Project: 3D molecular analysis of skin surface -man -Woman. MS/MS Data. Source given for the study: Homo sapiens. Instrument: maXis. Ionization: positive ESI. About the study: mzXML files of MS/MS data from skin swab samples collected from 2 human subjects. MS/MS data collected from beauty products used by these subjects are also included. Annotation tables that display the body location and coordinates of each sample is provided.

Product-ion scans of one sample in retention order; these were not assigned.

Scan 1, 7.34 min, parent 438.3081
peak_mz,abundance
183.095,72
235.031,61
243.213,76
246.067,64
276.159,81
327.981,67
340.209,70
363.123,64
387.845,72
396.186,72
400.194,63
415.017,100
427.803,63
435.817,87

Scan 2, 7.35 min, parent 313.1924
peak_mz,abundance
133.067,58
140.919,63
177.015,58
202.061,55
233.757,68
240.817,63
243.045,68
244.898,69
263.012,55
268.263,55
273.263,55
296.029,58
310.801,57
311.165,100

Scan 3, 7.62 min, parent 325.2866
peak_mz,abundance
173.082,92
215.964,80
285.274,63
300.810,100
303.293,49

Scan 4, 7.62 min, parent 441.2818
peak_mz,abundance
131.069,98
238.903,100
284.982,87
339.083,77
371.954,79
397.176,71
415.276,67
438.175,79
438.267,92
439.004,71
439.200,79
439.250,75
439.309,69
439.434,83

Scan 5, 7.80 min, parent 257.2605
peak_mz,abundance
81.876,43
116.961,52
121.105,46
125.135,43
159.138,45
168.133,37
169.019,46
187.170,100
196.095,36
215.198,46
216.212,35
217.214,36
229.221,40
255.161,34

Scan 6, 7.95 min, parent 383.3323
peak_mz,abundance
105.146,44
256.042,35
269.293,35
297.282,37
297.794,38
317.083,41
336.171,37
338.346,66
340.350,45
341.176,38
359.173,36
375.739,54
381.167,45
381.305,100

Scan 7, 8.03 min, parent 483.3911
peak_mz,abundance
109.098,52
133.107,46
138.135,39
189.107,50
239.163,57
268.308,36
381.303,59
390.237,55
443.260,54
449.784,37
479.695,40
480.239,37
481.268,100
481.318,42

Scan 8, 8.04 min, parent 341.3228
peak_mz,abundance
152.948,96
205.974,11
216.235,53
249.257,57
256.061,74
267.282,100
285.280,91
288.340,45
300.951,47
303.233,70
339.288,83
339.334,72

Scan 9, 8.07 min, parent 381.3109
peak_mz,abundance
101.920,100
175.042,77
177.007,61
193.968,47
195.123,53
202.995,49
228.050,68
251.960,79
295.196,64
323.253,79
332.920,45
349.014,59
375.210,68
379.292,61

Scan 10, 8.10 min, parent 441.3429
peak_mz,abundance
90.973,72
109.102,98
111.039,83
253.130,70
287.165,94
302.946,65
320.205,94
323.227,100
335.850,76
353.894,67
357.151,70
380.817,56
399.343,100
404.822,67

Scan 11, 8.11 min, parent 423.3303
peak_mz,abundance
129.067,100
133.051,89
143.186,100
210.113,93
284.877,85
286.956,80
288.320,82
316.714,75
338.195,76
353.272,80
360.248,100
380.863,84
407.452,80
421.392,87

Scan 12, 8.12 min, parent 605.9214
peak_mz,abundance
149.062,73
229.127,51
230.125,58
312.292,57
387.929,52
393.712,67
424.305,53
442.784,63
562.373,51
565.130,51
586.067,75
604.343,52
604.409,54
605.917,100

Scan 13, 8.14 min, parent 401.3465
peak_mz,abundance
205.030,39
255.276,64
295.196,39
296.311,54
299.089,30
306.952,13
333.127,41
359.259,32
360.199,41
361.310,47
383.419,40
399.200,56
399.247,36
399.307,100

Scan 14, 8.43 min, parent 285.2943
peak_mz,abundance
109.103,57
112.050,46
113.129,47
121.100,52
132.853,5
145.121,43
151.149,37
187.172,100
215.060,51
243.233,22
246.887,36

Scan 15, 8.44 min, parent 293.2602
peak_mz,abundance
127.885,7
135.003,8
142.121,9
158.964,11
160.134,100
161.137,15
191.115,7
209.119,5
227.969,6
271.091,5
273.222,7
274.239,9
275.216,7
291.178,7

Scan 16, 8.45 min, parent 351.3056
peak_mz,abundance
141.973,48
144.027,43
147.837,44
160.130,51
191.101,46
197.118,52
218.167,46
249.945,45
263.178,49
284.181,67
304.075,43
307.950,49
313.287,50
349.181,100

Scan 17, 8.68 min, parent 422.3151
peak_mz,abundance
162.120,63
214.911,65
216.931,67
253.063,82
267.848,92
322.856,73
355.084,70
363.158,73
381.274,83
390.177,60
400.273,70
411.285,100
411.805,77
419.239,85

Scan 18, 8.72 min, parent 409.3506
peak_mz,abundance
119.083,77
132.946,80
135.005,82
261.078,97
270.978,70
331.125,93
338.407,70
343.916,70
370.116,75
388.897,77
393.431,77
394.359,82
406.897,93
407.235,100

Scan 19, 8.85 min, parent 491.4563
peak_mz,abundance
133.091,35
137.119,25
216.920,30
244.933,32
273.074,24
288.929,31
294.935,25
314.853,27
417.324,23
451.355,100
453.805,24
470.382,27
489.303,25
489.345,28

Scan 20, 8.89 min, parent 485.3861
peak_mz,abundance
107.082,94
128.954,59
216.920,73
217.101,86
265.112,88
372.900,61
382.355,100
422.343,98
442.163,69
482.289,82
483.286,67
483.321,61
483.359,92
483.422,78

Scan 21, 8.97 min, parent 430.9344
peak_mz,abundance
156.144,9
158.968,12
201.783,10
219.855,10
226.952,100
235.924,9
294.942,9
330.108,8
363.932,10
398.682,9
428.226,8
428.369,7
429.236,8
429.316,26

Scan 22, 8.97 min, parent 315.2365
peak_mz,abundance
113.121,66
133.948,64
178.077,74
193.004,90
215.179,92
223.065,60
249.914,80
257.151,76
263.078,84
268.252,84
293.072,58
313.066,54
313.206,100
313.235,70

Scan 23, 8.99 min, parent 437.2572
peak_mz,abundance
135.005,75
171.180,63
195.064,73
268.024,57
288.015,100
318.324,67
320.867,62
370.782,54
381.426,71
394.735,75
412.319,75
431.401,63
435.175,52
435.224,62

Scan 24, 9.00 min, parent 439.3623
peak_mz,abundance
155.079,41
262.143,15
286.171,25
329.223,18
345.857,17
368.873,25
389.769,36
398.122,26
400.146,20
406.705,28
410.309,23
410.377,36
428.076,33
437.234,100

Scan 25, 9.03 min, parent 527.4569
peak_mz,abundance
109.100,37
184.883,29
206.134,37
267.867,34
325.026,40
346.134,33
439.782,31
489.250,37
513.695,32
524.267,29
524.340,29
524.604,40
525.284,100
525.334,38

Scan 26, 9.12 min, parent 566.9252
peak_mz,abundance
158.967,16
226.952,28
233.005,17
318.935,17
319.048,16
358.927,19
362.927,100
363.937,18
430.918,29
500.174,17
542.629,23
561.292,27
564.432,16
566.926,16

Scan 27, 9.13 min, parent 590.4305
peak_mz,abundance
142.123,40
295.038,38
315.009,41
321.866,41
453.081,37
498.911,47
524.829,48
527.430,43
547.084,49
571.869,44
578.312,39
587.406,84
588.508,100
588.807,46

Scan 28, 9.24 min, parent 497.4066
peak_mz,abundance
90.977,13
179.976,13
188.954,15
196.855,13
226.950,100
324.152,14
360.792,14
362.935,20
409.161,13
427.253,14
430.294,14
432.953,13
477.830,13
494.556,21

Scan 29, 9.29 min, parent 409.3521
peak_mz,abundance
120.989,61
135.011,79
202.992,98
206.992,54
226.947,68
233.799,60
243.938,100
270.980,61
339.121,53
370.158,70
371.158,60
393.337,68
406.952,95
407.344,58

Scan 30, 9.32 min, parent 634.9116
peak_mz,abundance
90.980,29
158.966,53
226.953,77
294.936,35
316.127,38
362.923,82
430.909,100
431.720,32
582.344,33
595.955,30
613.730,26
614.051,36
617.611,33
632.469,27

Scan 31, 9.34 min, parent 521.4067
peak_mz,abundance
135.003,45
165.014,47
182.895,43
226.948,67
247.028,41
259.114,39
270.323,83
271.279,40
298.350,38
308.356,38
417.248,39
477.217,38
518.838,100
519.399,47

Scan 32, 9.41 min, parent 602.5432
peak_mz,abundance
226.950,66
236.123,66
264.935,52
333.945,48
338.960,56
358.178,50
362.939,59
375.943,51
464.908,65
469.941,47
571.427,51
572.007,75
599.397,100
599.886,55

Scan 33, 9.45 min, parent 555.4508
peak_mz,abundance
77.938,62
144.934,87
162.940,56
226.955,59
294.939,93
353.391,52
435.336,52
443.265,65
511.280,81
522.078,65
552.316,57
553.358,100
553.424,62
553.666,67

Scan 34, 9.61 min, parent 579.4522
peak_mz,abundance
196.989,54
226.957,79
362.920,44
401.932,44
442.882,55
474.937,49
482.352,45
548.859,48
563.293,56
576.383,100
576.542,47
576.919,86
577.419,69
577.896,58

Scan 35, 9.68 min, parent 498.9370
peak_mz,abundance
158.966,28
226.951,100
227.857,19
362.925,78
363.926,19
364.050,13
365.114,14
406.384,15
430.917,44
439.227,14
496.304,15
497.251,21
497.338,13
497.411,15

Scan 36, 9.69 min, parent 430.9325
peak_mz,abundance
139.840,10
152.992,7
157.012,7
159.001,6
208.029,8
213.022,12
226.952,100
227.954,8
229.793,7
230.895,8
294.943,15
295.955,9
429.198,8
429.317,12

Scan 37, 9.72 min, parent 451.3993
peak_mz,abundance
135.000,84
162.993,76
179.027,96
227.957,82
282.162,84
294.942,78
301.202,71
366.122,95
381.299,67
386.237,100
389.258,69
431.248,96
449.205,73
449.284,85

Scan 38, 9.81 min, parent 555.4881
peak_mz,abundance
226.952,58
281.978,52
285.733,52
301.205,51
352.916,45
354.894,50
420.880,83
474.941,58
518.850,44
522.769,49
552.363,81
552.634,100
553.360,55
553.402,44

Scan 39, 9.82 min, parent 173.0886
peak_mz,abundance
87.890,100
107.966,65
132.080,76
133.076,87
148.979,56
158.092,91
159.096,83
167.184,76
171.060,76

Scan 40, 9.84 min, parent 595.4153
peak_mz,abundance
129.980,56
158.965,69
172.040,62
175.039,85
184.889,62
226.952,56
252.877,100
338.967,67
351.882,74
460.955,55
562.377,65
573.998,77
579.101,59
593.431,63

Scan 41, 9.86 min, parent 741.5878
peak_mz,abundance
135.003,39
226.952,100
265.965,38
281.073,34
610.919,42
654.835,33
688.808,35
705.089,33
721.709,40
726.861,35
728.767,34
732.252,38
738.139,34
738.469,42

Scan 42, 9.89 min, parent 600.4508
peak_mz,abundance
158.966,63
226.949,87
362.921,100
362.972,61
401.939,62
430.909,86
529.823,84
566.802,66
571.026,92
585.348,63
597.278,62
598.025,63
598.403,71
598.692,82

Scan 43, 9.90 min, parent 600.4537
peak_mz,abundance
226.951,65
319.045,43
322.781,47
362.921,100
377.777,46
430.892,43
430.924,80
444.263,54
459.269,59
484.272,49
498.937,49
597.435,58
598.396,83
598.898,87

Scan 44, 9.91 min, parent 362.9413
peak_mz,abundance
158.965,25
170.881,6
202.884,7
226.952,100
227.953,12
229.052,6
267.073,6
294.939,6
296.990,8
303.146,9
305.159,6
330.177,7
360.180,7
361.145,10

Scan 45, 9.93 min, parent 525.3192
peak_mz,abundance
184.895,42
226.957,51
243.094,48
265.959,36
270.974,38
296.339,42
322.860,31
385.913,50
386.175,32
389.182,35
403.949,30
522.594,100
523.198,31
523.596,40

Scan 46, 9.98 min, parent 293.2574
peak_mz,abundance
126.091,16
141.819,14
144.893,18
158.965,30
160.135,100
161.139,41
162.143,15
165.874,18
195.103,18
201.862,16
219.124,17
225.046,17
226.959,16
273.219,41

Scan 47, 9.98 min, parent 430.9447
peak_mz,abundance
89.064,11
90.992,11
158.966,26
185.133,12
226.951,100
227.956,28
294.143,16
297.161,11
307.189,11
312.302,10
362.927,28
428.244,14
428.311,13
429.318,34

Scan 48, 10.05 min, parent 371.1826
peak_mz,abundance
159.865,5
162.802,5
168.946,7
184.143,5
207.829,7
236.878,6
262.027,6
268.266,15
298.026,6
324.321,42
368.425,31
369.293,33
369.384,100
369.424,15

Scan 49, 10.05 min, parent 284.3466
peak_mz,abundance
135.012,72
154.012,87
181.155,64
209.966,59
233.232,43
241.844,25
251.079,100
265.132,61
281.120,62

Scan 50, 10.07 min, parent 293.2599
peak_mz,abundance
112.078,9
112.109,13
133.070,10
142.905,8
143.040,6
158.960,21
160.134,100
161.137,29
226.955,21
227.960,7
255.860,6
273.208,23
274.220,11
275.226,8
